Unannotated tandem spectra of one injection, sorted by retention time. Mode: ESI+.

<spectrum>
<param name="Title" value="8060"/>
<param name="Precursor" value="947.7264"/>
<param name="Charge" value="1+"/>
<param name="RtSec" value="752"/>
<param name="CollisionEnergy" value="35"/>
<m_z>879.742</m_z>
<int>100</int>
</spectrum>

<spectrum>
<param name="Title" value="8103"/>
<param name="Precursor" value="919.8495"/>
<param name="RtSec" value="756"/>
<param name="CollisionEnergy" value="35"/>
<m_z>139.013 167.072 211.878 320.356 373.318 589.232 604.539 705.733 884.784 892.818</m_z>
<int>35 37 39 53 47 57 100 50 64 57</int>
</spectrum>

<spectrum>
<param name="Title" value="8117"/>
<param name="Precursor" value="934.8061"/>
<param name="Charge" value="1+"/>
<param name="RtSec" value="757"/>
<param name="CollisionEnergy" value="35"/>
<m_z>95.086 181.897 322.010 569.354 573.486 601.521 603.538 647.140 679.444 817.237</m_z>
<int>89 54 56 61 67 100 60 60 62 58</int>
</spectrum>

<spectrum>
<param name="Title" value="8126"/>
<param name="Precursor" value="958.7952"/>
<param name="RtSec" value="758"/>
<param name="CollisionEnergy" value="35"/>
<m_z>154.936 182.229 220.847 243.863 253.886 441.738 622.495 863.005 924.995 958.793</m_z>
<int>3 4 4 4 4 4 4 4 5 100</int>
</spectrum>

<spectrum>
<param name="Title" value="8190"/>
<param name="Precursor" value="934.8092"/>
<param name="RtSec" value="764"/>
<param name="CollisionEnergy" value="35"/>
<m_z>95.086 136.165 150.196 287.709 460.332 470.300 513.721 601.520 603.537 610.473</m_z>
<int>79 47 42 58 68 57 64 84 100 59</int>
</spectrum>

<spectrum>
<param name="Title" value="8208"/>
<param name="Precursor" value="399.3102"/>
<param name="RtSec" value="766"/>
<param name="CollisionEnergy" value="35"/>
<m_z>71.086 101.060 105.029 129.055 166.841 184.866 296.296 351.006 399.309</m_z>
<int>12 11 8 12 8 10 14 8 100</int>
</spectrum>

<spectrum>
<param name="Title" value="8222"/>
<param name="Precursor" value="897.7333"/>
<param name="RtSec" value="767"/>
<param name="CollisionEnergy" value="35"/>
<m_z>131.086 131.826 147.016 182.092 247.135 531.928 600.506 624.567 682.768 897.738</m_z>
<int>12 11 15 12 16 17 26 18 18 100</int>
</spectrum>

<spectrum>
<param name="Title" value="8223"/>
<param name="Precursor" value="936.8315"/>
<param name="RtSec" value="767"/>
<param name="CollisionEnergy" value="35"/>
<m_z>136.048 173.134 212.824 240.983 256.761 393.286 712.217</m_z>
<int>76 75 79 91 90 97 100</int>
</spectrum>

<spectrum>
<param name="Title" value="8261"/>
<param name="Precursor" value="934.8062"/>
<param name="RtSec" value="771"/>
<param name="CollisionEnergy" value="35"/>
<m_z>95.086 277.174 283.263 573.671 589.552 601.522 603.536 617.512 651.533 712.350</m_z>
<int>68 57 79 61 70 100 83 82 84 60</int>
</spectrum>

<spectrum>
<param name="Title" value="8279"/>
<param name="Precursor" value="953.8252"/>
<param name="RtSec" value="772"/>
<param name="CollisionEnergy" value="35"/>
<m_z>133.086 163.175 202.805 217.900 395.397 396.019 473.023 577.994 700.516 911.933</m_z>
<int>100 55 55 61 64 66 67 69 88 74</int>
</spectrum>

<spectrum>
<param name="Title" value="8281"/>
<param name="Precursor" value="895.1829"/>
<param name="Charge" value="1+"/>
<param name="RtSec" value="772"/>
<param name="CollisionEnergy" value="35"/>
<m_z>92.061 95.903 109.860 112.124 122.134 329.367 398.179 416.189</m_z>
<int>46 45 63 53 69 97 100 87</int>
</spectrum>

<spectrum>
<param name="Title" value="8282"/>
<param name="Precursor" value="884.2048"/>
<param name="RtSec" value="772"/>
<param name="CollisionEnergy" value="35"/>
<m_z>95.086 577.520 578.524 579.525 600.505 601.509 605.542 625.518 626.522 627.525</m_z>
<int>33 23 67 47 78 66 38 37 100 41</int>
</spectrum>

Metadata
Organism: Homo sapiens
Acquired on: Obitrap ID-X Tribrid
Decomposition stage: Fresh
Clinical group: deceased body donor
Material: tibial bone
Method: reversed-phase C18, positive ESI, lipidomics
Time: 2-10 days (fresh, pre-placement)
Dataset: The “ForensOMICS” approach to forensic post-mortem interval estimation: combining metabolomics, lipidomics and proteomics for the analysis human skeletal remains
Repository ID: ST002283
